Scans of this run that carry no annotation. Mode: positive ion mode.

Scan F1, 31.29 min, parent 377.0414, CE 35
Mass:
308.0250 308.9864
RA:
36.4 100.0

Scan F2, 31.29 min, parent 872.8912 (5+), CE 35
Mass:
520.2626 576.7503 577.4229 802.1052 830.3820 1039.4314 1068.5214 1069.1873 1107.0361 1144.1567
RA:
3.7 8.5 4.5 16.3 3.2 3.1 8.3 100.0 4.3 4.0

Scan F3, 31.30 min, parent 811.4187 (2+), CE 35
Mass:
308.2829 666.0298 679.8355 680.5408 722.4407 723.0721 727.6343 728.4078 736.3043 737.0279 788.1149 788.9706 793.5226 794.3074 801.6569 994.4477 1065.4758 1066.3672 1164.5378 1165.4893 1221.5537 1222.5903
RA:
5.4 20.1 51.3 49.6 12.6 15.3 10.4 4.9 93.0 100.0 30.3 8.0 9.9 6.0 10.9 5.9 8.6 6.2 26.1 19.0 10.0 8.9

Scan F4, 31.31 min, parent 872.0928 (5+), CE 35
Mass:
520.2601 576.8792 801.9129 965.7220 1039.4900 1068.9391 1070.5804 1106.4476 1152.6423
RA:
4.4 12.1 11.6 4.2 3.2 100.0 3.8 5.6 3.3

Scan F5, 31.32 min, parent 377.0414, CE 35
Mass:
307.9848 309.0036
RA:
30.2 100.0

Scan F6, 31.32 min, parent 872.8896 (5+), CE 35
Mass:
520.4492 576.9905 802.0886 830.2527 1068.3407 1069.1809 1106.5343 1152.5693
RA:
4.8 11.7 16.3 3.5 5.8 100.0 4.1 3.6

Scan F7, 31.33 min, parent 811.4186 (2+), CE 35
Mass:
308.2583 666.0266 667.0239 680.0809 681.0732 722.6442 727.6334 736.6024 737.5526 788.1091 788.8945 792.7772 793.6210 801.6983 994.4233 1065.4666 1066.4309 1164.5430 1165.5724 1166.6466 1221.5259 1222.6051
RA:
3.0 10.8 3.2 47.9 6.9 14.1 4.2 100.0 15.3 19.1 4.1 3.1 7.5 6.9 3.3 6.4 3.8 15.3 10.8 3.1 5.6 4.7

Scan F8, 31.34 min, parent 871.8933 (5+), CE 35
Mass:
520.3936 567.9276 576.9114 801.8751 830.1683 965.8118 1039.4564 1068.2625 1068.9448 1070.8984 1106.6343 1152.6060
RA:
4.6 3.1 12.4 17.0 3.2 5.7 3.4 6.6 100.0 3.7 6.8 4.7

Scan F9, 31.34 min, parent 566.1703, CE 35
Mass:
392.2399 402.2266 415.0873 437.9379 439.1625 473.2015 480.3723 481.1913 506.3399 507.1651 520.0399 521.1836 522.1955 523.8619 524.8871 525.5485 529.8886 538.0408 546.9838 547.5999 548.2466 550.3420
RA:
3.6 7.5 5.8 13.4 10.7 4.2 5.0 3.7 5.5 10.1 5.8 7.4 5.4 56.1 100.0 3.8 4.5 5.1 7.4 4.3 13.1 7.9

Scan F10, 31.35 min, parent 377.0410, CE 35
Mass:
308.0071 309.0690
RA:
30.9 100.0

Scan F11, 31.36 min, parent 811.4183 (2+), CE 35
Mass:
665.8431 666.5844 680.0615 681.1565 722.3403 723.0761 727.6748 736.5590 737.4824 788.0968 788.9411 793.1193 794.2015 801.7098 994.4803 1065.5455 1066.5308 1164.5498 1165.4821 1166.5591 1221.5979 1222.5811
RA:
7.3 7.8 50.2 6.4 8.2 6.7 4.7 100.0 18.7 18.4 5.2 7.5 5.7 6.1 4.1 7.0 4.0 16.4 9.7 3.3 7.6 3.6

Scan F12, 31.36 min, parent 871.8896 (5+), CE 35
Mass:
520.4475 567.9886 576.7551 577.3961 802.0350 830.3175 965.8853 1039.5095 1068.2822 1068.9792 1106.6025 1144.1537 1152.6088
RA:
4.8 3.2 8.1 3.1 14.5 3.5 5.3 3.8 3.2 100.0 5.4 3.1 3.6

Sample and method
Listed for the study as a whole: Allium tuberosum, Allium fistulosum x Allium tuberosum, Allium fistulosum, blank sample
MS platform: LTQ-FT (Thermo Fisher Scientific)
This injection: organism: Allium tuberosum; cultivar: Kinumidori; tissue: leaf
Dataset: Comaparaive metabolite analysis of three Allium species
